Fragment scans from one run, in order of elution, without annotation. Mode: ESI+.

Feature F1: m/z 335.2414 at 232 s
  (94.0694,37)
  (102.0673,39)
  (109.0711,45)
  (125.0933,32)
  (133.1005,31)
  (141.0419,39)
  (149.0598,74)
  (150.0621,40)
  (167.0679,35)
  (177.0950,39)
  (178.0646,37)
  (189.1341,42)
  (208.0367,32)
  (212.9519,31)
  (213.1318,31)
  (233.0985,35)
  (249.1158,39)
  (271.2041,29)
  (277.1774,100)
  (278.1818,48)
  (291.1698,34)
  (299.2004,31)
  (315.1127,32)
  (317.2271,35)
  (318.2066,31)
  (333.1932,100)
  (333.2259,21)

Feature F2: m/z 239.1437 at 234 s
  (105.0335,49)
  (163.0753,100)
  (164.0779,11)

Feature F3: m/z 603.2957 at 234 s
  (91.0530,8)
  (122.0698,5)
  (124.0814,5)
  (131.0869,5)
  (132.1024,5)
  (145.0677,8)
  (155.0846,6)
  (164.0442,5)
  (211.1251,5)
  (237.1441,5)
  (261.0610,6)
  (261.1094,13)
  (282.1787,6)
  (308.1949,5)
  (365.1355,100)
  (365.1943,10)
  (366.1389,14)
  (366.2700,5)
  (367.1476,6)
  (375.2218,5)
  (387.7276,5)
  (403.2339,5)
  (417.9908,6)
  (447.1263,5)
  (463.7754,5)
  (557.3348,5)
  (558.6874,6)
  (585.3222,5)

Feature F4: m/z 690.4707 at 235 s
  (123.0766,32)
  (129.0684,38)
  (129.1005,66)
  (131.0855,64)
  (132.1036,40)
  (143.1201,39)
  (177.0870,38)
  (193.0825,37)
  (215.1290,100)
  (229.1450,32)
  (288.1625,33)
  (297.1850,35)
  (334.1513,37)
  (351.1349,39)
  (359.4113,35)
  (365.1363,63)
  (416.2567,32)
  (443.2835,36)
  (490.1115,34)
  (513.3118,33)
  (547.3353,50)
  (577.9632,33)
  (625.5702,34)
  (629.3403,33)
  (669.3724,35)
  (672.2126,52)
  (673.3922,44)
  (688.3474,47)

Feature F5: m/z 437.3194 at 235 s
  (95.0844,32)
  (99.0436,42)
  (107.0478,36)
  (121.0461,48)
  (191.0793,30)
  (202.1288,32)
  (209.0818,59)
  (230.0608,33)
  (265.1339,33)
  (267.0474,38)
  (269.1080,33)
  (270.1625,33)
  (276.1825,36)
  (285.1858,39)
  (288.7018,32)
  (296.2261,32)
  (314.1640,35)
  (315.0880,42)
  (319.2377,35)
  (336.1797,32)
  (351.1817,32)
  (392.1088,38)
  (419.1824,32)
  (419.2483,68)
  (419.3249,33)
  (435.1359,33)
  (435.2278,99)
  (435.2697,100)

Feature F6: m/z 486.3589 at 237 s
  (93.0674,24)
  (103.0752,78)
  (110.0701,24)
  (119.0507,24)
  (133.0858,25)
  (147.1006,100)
  (155.0983,25)
  (163.1261,25)
  (166.0902,25)
  (209.1192,24)
  (210.1094,27)
  (211.0673,23)
  (221.1353,37)
  (237.1073,23)
  (247.1583,24)
  (251.0840,25)
  (253.1676,28)
  (261.1091,25)
  (262.1157,23)
  (266.2163,27)
  (270.8198,23)
  (288.2628,23)
  (295.1868,39)
  (323.2191,25)
  (325.1906,26)
  (349.1949,29)
  (417.2567,24)
  (484.0780,25)

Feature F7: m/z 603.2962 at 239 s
  (105.0699,4)
  (121.0265,4)
  (133.0638,6)
  (153.9720,4)
  (162.0133,4)
  (169.0870,6)
  (189.0674,4)
  (206.1198,4)
  (228.1055,4)
  (256.1850,4)
  (261.1116,42)
  (262.1154,9)
  (263.1711,6)
  (289.2190,5)
  (334.1925,4)
  (340.1281,5)
  (363.1824,4)
  (365.1364,100)
  (366.1389,25)
  (367.1456,5)
  (385.1315,4)
  (424.2617,4)
  (446.1641,5)
  (485.2205,4)
  (512.8121,4)
  (570.0419,4)
  (594.3434,4)
  (600.8074,4)

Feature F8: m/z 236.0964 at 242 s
  (100.9893,4)
  (105.0336,33)
  (117.0918,9)
  (123.0428,3)
  (139.0058,3)
  (145.0175,5)
  (155.0701,6)
  (163.0302,4)
  (163.0757,100)
  (214.0892,5)
  (219.1491,4)

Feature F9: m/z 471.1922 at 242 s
  (111.0414,22)
  (120.0834,20)
  (137.0588,25)
  (173.0831,20)
  (175.1084,21)
  (199.1129,19)
  (209.1567,22)
  (214.0734,22)
  (233.0136,22)
  (233.0809,40)
  (236.0768,26)
  (239.1200,23)
  (243.9867,20)
  (244.0644,23)
  (254.0923,21)
  (258.1108,22)
  (261.1089,100)
  (262.1029,36)
  (287.0288,21)
  (287.1501,44)
  (288.0402,21)
  (293.2090,20)
  (296.0860,23)
  (309.2080,21)
  (354.6742,25)
  (437.2972,25)
  (468.2730,44)
  (469.2327,20)

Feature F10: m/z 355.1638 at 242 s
  (141.0235,5)
  (145.0150,4)
  (155.0720,10)
  (163.0713,3)
  (181.0361,3)
  (203.0175,4)
  (214.0872,5)
  (229.0726,4)
  (236.0813,100)
  (237.0856,10)
  (238.0824,3)
  (261.1328,6)
  (273.0658,13)
  (291.0746,3)
  (292.0749,3)
  (335.1506,4)
  (353.2295,3)

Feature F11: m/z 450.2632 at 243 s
  (111.0445,5)
  (113.0579,4)
  (127.0749,3)
  (155.0699,13)
  (173.0807,4)
  (236.0805,7)
  (433.2082,100)
  (434.2100,20)
  (435.2111,5)

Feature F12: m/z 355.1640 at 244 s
  (111.0443,5)
  (114.0903,5)
  (116.1102,6)
  (123.1179,5)
  (124.0416,6)
  (128.0324,6)
  (135.1152,5)
  (155.0717,23)
  (173.0518,6)
  (178.0807,6)
  (185.0079,5)
  (214.0559,5)
  (215.0752,5)
  (221.0912,5)
  (229.1451,5)
  (235.0893,6)
  (236.0809,100)
  (237.0814,20)
  (252.1091,5)
  (258.1028,5)
  (259.1009,6)
  (261.1414,7)
  (261.1799,6)
  (273.0656,11)
  (291.0780,10)
  (317.1963,5)
  (319.2237,6)
  (353.2356,8)

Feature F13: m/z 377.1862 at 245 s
  (125.0534,3)
  (160.9889,7)
  (179.0057,5)
  (197.0118,7)
  (257.9448,3)
  (258.1013,100)
  (259.1028,12)
  (260.1056,10)
  (277.0771,6)
  (284.1227,3)
  (295.0871,15)
  (296.0875,5)
  (297.0910,3)
  (314.1028,4)
  (365.6540,3)

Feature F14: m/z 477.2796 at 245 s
  (88.1082,8)
  (100.9956,8)
  (105.0340,26)
  (117.0919,21)
  (121.0397,6)
  (121.0812,8)
  (123.0450,10)
  (163.0747,100)
  (164.0779,6)
  (181.1209,6)
  (210.1326,6)
  (227.1346,8)
  (236.1380,6)
  (236.1716,7)
  (239.1265,69)
  (240.1312,14)
  (247.0866,9)
  (255.1266,6)
  (261.1095,14)
  (268.1274,7)
  (297.1305,6)
  (301.1686,6)
  (342.1020,7)
  (343.2871,8)
  (356.7029,8)
  (443.2657,9)
  (459.2489,7)
  (475.2805,9)

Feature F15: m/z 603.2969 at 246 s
  (110.0680,3)
  (111.0925,3)
  (155.1015,6)
  (177.1132,4)
  (183.0750,3)
  (187.1080,3)
  (208.0597,3)
  (212.1172,4)
  (226.1304,4)
  (232.1343,4)
  (237.1318,3)
  (246.1623,4)
  (261.1113,22)
  (262.1111,6)
  (330.1934,3)
  (335.1796,4)
  (363.9185,5)
  (365.1375,100)
  (366.1390,24)
  (380.2319,3)
  (386.9919,4)
  (387.9390,4)
  (402.8347,4)
  (424.2454,4)
  (496.7406,4)
  (566.6766,3)
  (575.8669,4)
  (589.3084,5)

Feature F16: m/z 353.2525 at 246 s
  (100.9936,38)
  (107.0849,22)
  (109.0670,25)
  (127.0332,23)
  (144.0590,24)
  (151.1137,24)
  (155.1040,22)
  (157.0937,25)
  (163.1211,27)
  (167.1322,22)
  (181.0646,24)
  (209.1193,42)
  (213.0709,23)
  (227.1810,23)
  (235.1094,22)
  (241.0854,22)
  (246.1031,25)
  (261.1735,22)
  (279.0614,24)
  (285.1389,24)
  (289.1218,22)
  (310.1631,26)
  (314.6753,24)
  (327.1404,25)
  (333.1885,22)
  (334.7321,23)
  (351.1850,29)
  (351.2206,100)

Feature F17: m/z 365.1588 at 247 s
  (102.0915,67)
  (133.1051,64)
  (135.0782,51)
  (139.0538,56)
  (139.0749,54)
  (155.0693,51)
  (167.0728,51)
  (182.0666,51)
  (183.1035,69)
  (186.0966,100)
  (192.1416,67)
  (193.1627,51)
  (196.1056,59)
  (220.1137,56)
  (227.1391,59)
  (233.1198,59)
  (255.1106,54)
  (261.1863,64)
  (265.2215,62)
  (311.3091,69)
  (325.2265,51)
  (325.6749,56)
  (329.2114,59)
  (334.1358,54)
  (341.2272,51)
  (363.0997,51)
  (363.1771,87)
  (363.2490,54)

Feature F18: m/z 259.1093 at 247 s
  (105.0332,19)
  (106.0381,15)
  (106.0873,45)
  (107.0862,15)
  (115.0521,15)
  (129.9585,23)
  (145.0271,15)
  (146.9754,17)
  (147.1176,13)
  (148.0789,17)
  (149.0823,14)
  (155.0891,16)
  (161.1288,16)
  (163.0746,16)
  (164.0762,28)
  (165.0848,15)
  (167.8011,13)
  (174.0890,14)
  (197.1037,13)
  (199.1699,100)
  (200.1748,25)
  (201.0816,16)
  (205.1647,16)
  (215.0256,14)
  (216.9307,17)
  (225.1568,17)
  (227.1529,16)
  (257.2503,14)

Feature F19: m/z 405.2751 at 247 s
  (125.0971,8)
  (171.1023,13)
  (189.1110,9)
  (199.1328,4)
  (217.1439,21)
  (218.1497,4)
  (227.1284,21)
  (245.1387,32)
  (369.2279,19)
  (370.2318,6)
  (387.2385,100)
  (388.2401,27)

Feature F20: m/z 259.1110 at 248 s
  (105.0719,22)
  (106.0834,17)
  (107.0848,22)
  (109.0690,19)
  (117.0704,19)
  (117.0934,24)
  (127.1116,20)
  (129.1212,17)
  (129.9335,17)
  (135.1174,22)
  (137.0564,19)
  (142.0803,21)
  (155.1114,19)
  (163.0753,50)
  (164.0780,17)
  (165.0566,17)
  (167.1418,16)
  (199.1689,100)
  (201.0730,21)
  (207.1344,27)
  (211.1655,17)
  (224.1167,21)
  (227.1659,19)
  (245.0748,19)
  (257.1484,20)
  (257.2452,41)

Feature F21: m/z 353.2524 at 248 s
  (105.0658,66)
  (107.0828,66)
  (115.0564,69)
  (117.0689,75)
  (123.0779,75)
  (137.0983,69)
  (162.1348,69)
  (165.1052,91)
  (171.1190,78)
  (177.0844,66)
  (223.0673,78)
  (229.1059,72)
  (236.1683,66)
  (269.1048,87)
  (277.0721,75)
  (293.1232,69)
  (306.0102,72)
  (307.0231,72)
  (320.1549,72)
  (326.1198,72)
  (331.2201,78)
  (332.2159,66)
  (333.1769,81)
  (335.1868,66)
  (335.2268,72)
  (343.2795,75)
  (347.1656,69)
  (351.2152,100)

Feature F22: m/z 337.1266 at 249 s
  (123.0801,41)
  (127.0757,51)
  (139.0490,45)
  (147.0475,39)
  (147.0668,45)
  (199.1436,43)
  (207.1400,39)
  (215.0575,47)
  (223.1147,53)
  (233.0013,51)
  (241.0451,47)
  (243.1208,43)
  (251.0209,45)
  (252.1246,47)
  (253.1264,41)
  (269.1797,55)
  (275.1953,41)
  (277.1447,43)
  (283.2148,55)
  (291.1120,41)
  (307.1031,47)
  (308.0969,43)
  (308.1632,51)
  (318.2437,43)
  (319.1239,41)
  (322.6641,53)
  (326.1376,45)
  (335.1802,100)

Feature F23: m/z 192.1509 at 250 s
  (91.0543,14)
  (92.0603,14)
  (100.9875,8)
  (105.0536,9)
  (107.0457,10)
  (109.0298,9)
  (111.0400,10)
  (119.0482,100)
  (120.0518,5)
  (129.0241,7)
  (133.1005,8)
  (134.0587,10)
  (134.0956,10)
  (135.1151,15)
  (143.0536,8)
  (160.0705,9)
  (161.0606,7)
  (163.1109,8)
  (165.0157,7)
  (167.9762,8)
  (168.9749,7)
  (170.9734,9)
  (174.0469,7)

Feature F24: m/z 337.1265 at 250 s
  (99.0746,30)
  (105.0658,27)
  (106.0893,27)
  (121.0352,29)
  (137.0517,32)
  (138.0357,33)
  (145.1036,27)
  (147.9821,27)
  (158.0820,30)
  (173.1301,25)
  (179.0636,30)
  (181.1287,28)
  (197.1259,28)
  (199.0483,27)
  (228.1048,32)
  (231.1266,30)
  (236.1041,28)
  (241.1594,25)
  (249.2663,25)
  (255.0819,28)
  (259.1671,32)
  (275.1163,28)
  (279.0679,27)
  (291.1562,29)
  (298.2759,25)
  (318.2048,25)
  (335.1810,27)
  (335.2200,100)

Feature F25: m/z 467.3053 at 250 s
  (95.0883,29)
  (111.0757,29)
  (119.0876,32)
  (121.0357,71)
  (121.0745,28)
  (122.0478,37)
  (123.0801,32)
  (126.0536,28)
  (135.0758,28)
  (207.1400,36)
  (217.0800,32)
  (217.1561,31)
  (226.0645,39)
  (228.1048,31)
  (261.1115,61)
  (261.1797,31)
  (265.1374,33)
  (272.0677,29)
  (273.1445,33)
  (283.0677,41)
  (304.7698,31)
  (327.2122,44)
  (449.2655,65)
  (451.1374,33)
  (458.2428,40)
  (465.1978,41)
  (465.2440,100)
  (465.2825,36)

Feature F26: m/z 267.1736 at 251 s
  (99.0786,78)
  (109.0270,78)
  (111.0778,59)
  (118.0765,59)
  (125.0965,78)
  (157.1161,59)
  (167.1398,81)
  (191.1865,72)
  (193.0908,66)
  (197.1147,59)
  (206.0456,91)
  (207.0990,75)
  (207.1467,69)
  (209.1181,100)
  (213.1260,63)
  (217.0742,78)
  (221.1561,53)
  (222.1595,59)
  (223.0613,66)
  (229.1510,63)
  (231.1387,100)
  (233.1532,59)
  (233.1809,47)
  (247.1791,91)
  (249.1942,69)
  (251.1943,88)
  (265.1113,66)

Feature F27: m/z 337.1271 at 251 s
  (99.0825,67)
  (107.0869,56)
  (147.1176,51)
  (151.1015,59)
  (153.0531,49)
  (155.0891,49)
  (155.1125,59)
  (161.1363,51)
  (199.1501,56)
  (278.0691,67)
  (279.1476,49)
  (294.2007,49)
  (299.1626,64)
  (303.1649,49)
  (303.1891,51)
  (308.0796,54)
  (309.1100,64)
  (311.0741,51)
  (317.1666,51)
  (318.1659,51)
  (320.2332,54)
  (321.2017,82)
  (325.6640,64)
  (331.1658,67)
  (335.1856,100)
  (335.2192,82)

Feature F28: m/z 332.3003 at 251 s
  (95.0825,7)
  (105.0333,22)
  (106.0729,7)
  (135.1174,8)
  (145.1036,8)
  (149.0600,100)
  (150.0608,16)
  (151.0663,7)
  (172.0749,9)
  (172.1349,7)
  (212.1721,6)
  (213.1115,10)
  (218.0654,7)
  (235.2099,7)
  (251.0147,7)
  (251.1662,8)
  (277.2111,6)
  (280.2083,7)
  (288.1953,7)
  (292.1273,7)
  (295.2415,6)
  (296.2578,9)
  (314.2729,16)
  (315.1233,7)
  (315.2008,7)
  (315.2694,9)
  (330.2683,7)
  (330.6740,7)

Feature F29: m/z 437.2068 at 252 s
  (91.0549,16)
  (105.0699,39)
  (115.0519,15)
  (117.0710,14)
  (123.0824,14)
  (145.0175,14)
  (165.0592,14)
  (172.0906,14)
  (181.0459,14)
  (191.0694,17)
  (218.1212,16)
  (235.1318,34)
  (261.1105,28)
  (285.1389,16)
  (299.2039,15)
  (317.1365,22)
  (320.1230,15)
  (320.1550,16)
  (323.1538,18)
  (323.1820,15)
  (377.1572,100)
  (378.1664,19)
  (386.1320,16)
  (392.7352,17)
  (401.2760,15)
  (401.3158,16)
  (435.1690,17)
  (435.2692,77)

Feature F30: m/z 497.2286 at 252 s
  (97.0625,7)
  (99.0450,6)
  (115.0543,7)
  (117.0669,13)
  (133.0908,6)
  (183.0632,7)
  (223.1208,6)
  (233.0804,6)
  (259.0951,24)
  (261.1081,100)
  (262.1111,13)
  (262.1512,6)
  (267.2328,7)
  (280.0786,7)
  (294.0641,9)
  (295.1527,13)
  (321.0806,7)
  (333.2024,6)
  (352.1811,6)
  (359.2532,6)
  (363.2209,6)
  (443.3146,6)
  (445.2953,10)
  (456.2024,7)
  (462.3279,8)
  (463.2960,7)
  (495.2208,8)
  (495.2850,7)

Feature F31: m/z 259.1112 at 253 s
  (107.0334,66)
  (107.0848,48)
  (111.0233,43)
  (111.1197,48)
  (125.0955,50)
  (127.0780,50)
  (131.0919,48)
  (134.1462,48)
  (138.0614,52)
  (143.0727,57)
  (163.0774,48)
  (164.0772,93)
  (165.0822,48)
  (169.1559,55)
  (175.1661,43)
  (182.0718,55)
  (197.1175,43)
  (199.1661,43)
  (202.0497,45)
  (209.1557,100)
  (217.0946,68)
  (223.1029,43)
  (235.1215,48)
  (239.1044,43)
  (241.2150,45)
  (245.1028,57)
  (257.2511,77)

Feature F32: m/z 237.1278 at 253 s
  (95.0554,9)
  (97.0623,7)
  (99.0825,6)
  (105.0331,82)
  (106.0350,7)
  (109.0690,6)
  (109.1023,8)
  (115.0765,24)
  (117.0827,7)
  (119.0854,7)
  (123.1154,6)
  (125.0978,6)
  (136.0713,6)
  (140.1084,6)
  (160.0554,8)
  (163.0757,100)
  (163.1109,7)
  (175.1530,8)
  (177.0923,6)
  (179.0716,7)
  (189.1111,7)
  (192.9996,6)
  (193.1322,6)
  (213.1028,7)
  (217.1532,7)
  (218.1065,7)
  (221.1620,8)
  (225.0374,7)

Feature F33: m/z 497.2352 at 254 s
  (117.0676,5)
  (119.0854,6)
  (121.1030,6)
  (125.0978,6)
  (133.0822,5)
  (133.0982,5)
  (135.1203,6)
  (142.1277,5)
  (153.0482,5)
  (163.1134,5)
  (182.0584,5)
  (225.1119,5)
  (233.1865,5)
  (259.0935,100)
  (260.1010,27)
  (261.1089,75)
  (262.1120,17)
  (263.1091,6)
  (292.1544,6)
  (317.1099,5)
  (343.2565,5)
  (363.1185,6)
  (409.2527,6)
  (437.1815,9)
  (461.2029,5)
  (479.3304,12)
  (494.3252,7)
  (495.2285,6)

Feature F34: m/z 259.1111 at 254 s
  (95.0534,50)
  (100.0844,50)
  (101.0574,60)
  (110.1034,52)
  (113.0604,60)
  (117.1128,48)
  (121.0680,48)
  (125.0977,48)
  (137.0971,100)
  (149.1332,50)
  (163.0804,73)
  (164.0760,82)
  (165.1383,48)
  (169.1559,50)
  (175.0872,55)
  (194.0561,50)
  (209.0473,50)
  (215.0867,57)
  (225.0403,50)
  (235.0574,48)
  (236.1316,57)
  (238.0910,60)
  (245.1058,50)
  (245.1360,55)
  (247.0799,57)
  (249.1089,70)
  (256.2613,65)
  (257.0735,63)

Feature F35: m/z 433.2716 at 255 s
  (97.1039,6)
  (107.0849,9)
  (114.0923,4)
  (125.0963,7)
  (135.0781,4)
  (147.0789,5)
  (161.0934,4)
  (171.0997,7)
  (172.1113,4)
  (189.1140,12)
  (205.1532,4)
  (227.1274,90)
  (228.1295,30)
  (229.1352,5)
  (231.1658,4)
  (235.1338,7)
  (243.0713,4)
  (245.1387,100)
  (246.1409,17)
  (259.1314,4)
  (261.1075,7)
  (276.2075,4)
  (379.2476,4)
  (397.2204,26)
  (398.2264,6)
  (415.2312,55)
  (416.2364,11)
  (431.2146,6)

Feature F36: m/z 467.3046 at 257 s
  (101.0455,24)
  (107.0502,44)
  (121.0397,63)
  (121.0702,29)
  (122.0457,30)
  (139.1136,26)
  (161.1010,26)
  (182.0531,26)
  (209.0490,31)
  (227.0603,39)
  (249.0777,35)
  (258.1619,26)
  (261.1025,56)
  (283.1639,43)
  (288.2359,24)
  (289.1412,24)
  (295.1493,24)
  (300.0643,24)
  (320.1527,43)
  (320.1977,27)
  (326.7126,27)
  (339.1275,59)
  (357.1400,100)
  (437.6714,28)
  (449.2622,30)
  (465.2088,51)
  (465.2527,26)
  (465.2755,66)

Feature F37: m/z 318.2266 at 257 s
  (105.0006,9)
  (107.0491,100)
  (108.0520,31)
  (123.0096,8)
  (133.0671,20)
  (134.1025,11)
  (143.0822,8)
  (147.0380,11)
  (149.0632,12)
  (149.0992,8)
  (149.8869,10)
  (150.0620,16)
  (170.0727,10)
  (179.0849,19)
  (188.0782,27)
  (189.1276,51)
  (190.1324,23)
  (202.0950,9)
  (205.0878,8)
  (223.0881,8)
  (231.2143,8)
  (233.1138,8)
  (249.0799,11)
  (257.1598,9)
  (283.1699,60)
  (284.1718,9)
  (293.1102,8)
  (318.2262,10)

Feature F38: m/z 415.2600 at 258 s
  (91.0501,8)
  (105.0711,8)
  (107.0864,17)
  (115.0500,13)
  (119.0855,8)
  (125.0948,15)
  (127.1050,8)
  (143.1075,8)
  (144.9936,9)
  (148.0548,10)
  (167.0705,9)
  (171.0997,31)
  (172.1036,10)
  (181.0486,9)
  (181.0887,9)
  (188.8105,10)
  (189.1114,76)
  (205.0908,11)
  (227.1273,100)
  (235.1284,21)
  (238.0973,8)
  (245.1092,10)
  (261.1118,29)
  (279.2309,8)
  (318.1199,10)
  (379.2569,17)
  (381.2423,12)
  (397.2246,44)

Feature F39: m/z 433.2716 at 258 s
  (97.1027,5)
  (125.0958,6)
  (171.1018,11)
  (189.1133,5)
  (227.1282,81)
  (228.1314,17)
  (229.1325,5)
  (245.1383,65)
  (246.1422,8)
  (247.1407,3)
  (397.2212,38)
  (398.2262,8)
  (415.2331,100)
  (416.2348,35)
  (417.2360,3)
  (431.2478,4)

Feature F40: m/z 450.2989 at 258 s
  (97.1010,7)
  (121.0484,4)
  (122.0721,4)
  (125.0978,8)
  (136.0435,4)
  (139.0506,4)
  (171.1033,7)
  (193.1213,5)
  (210.1268,4)
  (215.0811,4)
  (216.0882,5)
  (224.0930,4)
  (227.1274,78)
  (228.1328,13)
  (245.1375,37)
  (246.1432,8)
  (262.1223,4)
  (291.1394,4)
  (293.1757,6)
  (397.2215,35)
  (398.2291,8)
  (415.2332,100)
  (416.2358,26)
  (417.2393,11)
  (431.1948,4)
  (433.2034,5)
  (433.2373,6)
  (433.6503,4)

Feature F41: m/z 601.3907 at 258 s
  (95.0826,7)
  (100.9856,6)
  (133.0960,7)
  (139.1148,6)
  (147.0791,10)
  (149.0969,6)
  (173.0884,6)
  (184.1193,9)
  (189.1317,9)
  (201.0534,7)
  (222.1330,6)
  (252.0207,6)
  (260.1720,6)
  (261.1096,19)
  (263.1211,6)
  (283.1698,24)
  (299.2006,6)
  (312.1833,7)
  (361.1626,6)
  (361.2080,6)
  (364.2183,8)
  (365.1361,100)
  (366.1351,21)
  (397.2121,7)
  (406.1177,6)
  (471.1848,9)
  (496.1561,6)
  (599.2330,9)

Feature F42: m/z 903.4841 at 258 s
  (93.0686,12)
  (107.0852,11)
  (119.0833,11)
  (173.1329,12)
  (193.1185,11)
  (207.0673,16)
  (227.0590,13)
  (233.0774,12)
  (245.0713,16)
  (263.0763,30)
  (283.0870,18)
  (286.1840,15)
  (301.0933,20)
  (312.1166,12)
  (319.1050,13)
  (374.7583,12)
  (471.1891,100)
  (472.1957,15)
  (473.2021,27)
  (505.2718,14)
  (528.3076,12)
  (549.9482,13)
  (733.0695,12)
  (787.4164,12)
  (804.1446,12)
  (829.5096,12)
  (845.4645,12)
  (900.6855,14)

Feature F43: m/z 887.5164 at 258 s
  (99.0846,11)
  (105.0720,11)
  (129.0716,25)
  (151.0731,16)
  (193.1213,13)
  (195.1148,14)
  (207.1230,12)
  (224.1615,11)
  (231.1479,11)
  (301.0936,13)
  (319.1291,11)
  (345.2044,14)
  (347.0807,11)
  (356.1248,12)
  (389.7112,12)
  (393.2319,15)
  (433.2454,18)
  (451.6827,12)
  (455.2268,100)
  (456.2254,47)
  (527.3301,13)
  (585.8579,11)
  (605.3533,11)
  (623.3547,11)
  (743.2571,11)
  (750.3748,11)
  (815.1195,11)
  (837.9600,11)

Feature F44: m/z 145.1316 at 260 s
  (97.0997,16)
  (98.9856,16)
  (103.0756,100)
  (104.0778,19)
  (107.0869,16)
  (109.1012,41)
  (110.1056,15)
  (115.0782,41)
  (117.0720,14)
  (117.0906,63)
  (118.0960,44)
  (125.0978,16)
  (125.9934,19)
  (127.1087,20)
  (128.1201,18)
  (143.1060,16)

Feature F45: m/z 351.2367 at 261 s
  (106.0685,31)
  (107.0869,31)
  (109.0607,34)
  (116.9708,33)
  (125.1022,30)
  (127.0780,34)
  (129.0670,30)
  (154.0558,30)
  (159.0835,34)
  (159.1161,39)
  (165.1205,33)
  (183.0820,34)
  (183.1035,30)
  (202.1006,30)
  (225.0135,31)
  (233.1653,34)
  (237.0889,43)
  (243.2356,36)
  (248.1689,34)
  (250.1146,30)
  (255.1423,46)
  (265.1566,40)
  (277.2111,30)
  (285.1086,30)
  (291.2343,30)
  (295.1765,33)
  (306.2398,36)
  (349.1986,100)

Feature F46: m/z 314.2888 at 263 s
  (104.9966,6)
  (105.0340,32)
  (118.0679,6)
  (123.1155,7)
  (125.0578,5)
  (125.1007,6)
  (147.1127,7)
  (149.0599,100)
  (149.1356,6)
  (150.0648,8)
  (151.1134,5)
  (159.0785,6)
  (189.1056,6)
  (193.1355,5)
  (196.0826,5)
  (202.1373,7)
  (212.1490,5)
  (223.0851,6)
  (240.0955,6)
  (248.2417,11)
  (249.2350,10)
  (266.2378,6)
  (277.1780,6)
  (278.2480,36)
  (279.2596,6)
  (282.0952,6)
  (296.2603,13)
  (312.2183,6)

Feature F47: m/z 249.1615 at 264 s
  (109.1002,12)
  (111.0841,15)
  (117.0892,11)
  (121.1019,13)
  (123.0824,12)
  (124.1169,12)
  (129.0648,13)
  (137.1379,15)
  (143.1037,15)
  (149.0653,14)
  (161.1465,12)
  (163.1110,12)
  (164.9775,12)
  (167.1502,14)
  (175.0820,12)
  (175.1070,11)
  (192.1141,11)
  (195.0796,17)
  (196.1028,12)
  (205.0765,18)
  (207.1001,15)
  (211.1223,12)
  (215.0227,14)
  (230.1152,15)
  (231.1297,15)
  (233.0515,17)
  (247.0553,12)
  (247.1318,100)

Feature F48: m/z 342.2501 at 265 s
  (105.0342,28)
  (106.0402,5)
  (107.0869,11)
  (109.0712,5)
  (113.0605,5)
  (121.0637,9)
  (125.0978,5)
  (144.9840,5)
  (163.0749,100)
  (164.0792,7)
  (171.1029,9)
  (176.1580,5)
  (182.1137,7)
  (193.1646,7)
  (195.0491,5)
  (221.1562,5)
  (228.1220,15)
  (231.1812,8)
  (249.1861,12)
  (250.1886,6)
  (267.1949,8)
  (268.1864,6)
  (289.1828,6)
  (296.2183,7)
  (297.2229,7)
  (305.1806,5)
  (306.2032,8)
  (328.1805,8)

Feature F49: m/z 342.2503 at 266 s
  (95.0825,5)
  (98.9849,4)
  (105.0333,24)
  (114.0563,5)
  (115.0479,4)
  (133.0639,5)
  (143.0075,5)
  (149.0612,5)
  (152.1444,5)
  (153.0892,4)
  (157.1311,5)
  (163.0756,100)
  (164.0809,19)
  (171.1068,4)
  (188.0736,5)
  (196.1056,5)
  (209.1179,4)
  (213.0912,5)
  (222.1893,5)
  (245.2025,5)
  (249.1817,11)
  (250.1938,4)
  (259.0379,5)
  (265.1276,4)
  (267.0768,4)
  (267.1952,6)
  (268.1924,4)
  (301.0915,4)

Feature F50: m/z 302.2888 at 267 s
  (200.2000,3)
  (236.2369,10)
  (237.2394,3)
  (248.2354,3)
  (264.2328,7)
  (266.2478,100)
  (267.2526,18)
  (284.2585,11)

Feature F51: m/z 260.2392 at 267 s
  (88.9649,14)
  (106.0857,100)
  (107.0890,15)
  (108.0891,13)
  (159.1161,14)
  (165.0822,13)
  (181.0993,22)
  (185.1254,11)
  (187.1449,13)
  (191.0875,16)
  (197.0757,16)
  (199.1681,44)
  (200.1711,12)
  (211.1077,16)
  (217.1064,18)
  (218.1447,13)
  (238.8371,13)
  (242.0866,15)
  (242.2140,15)
  (243.2233,13)

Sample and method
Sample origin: Homo sapiens
Instrument: maXis
Sample: material: skin swab
Study: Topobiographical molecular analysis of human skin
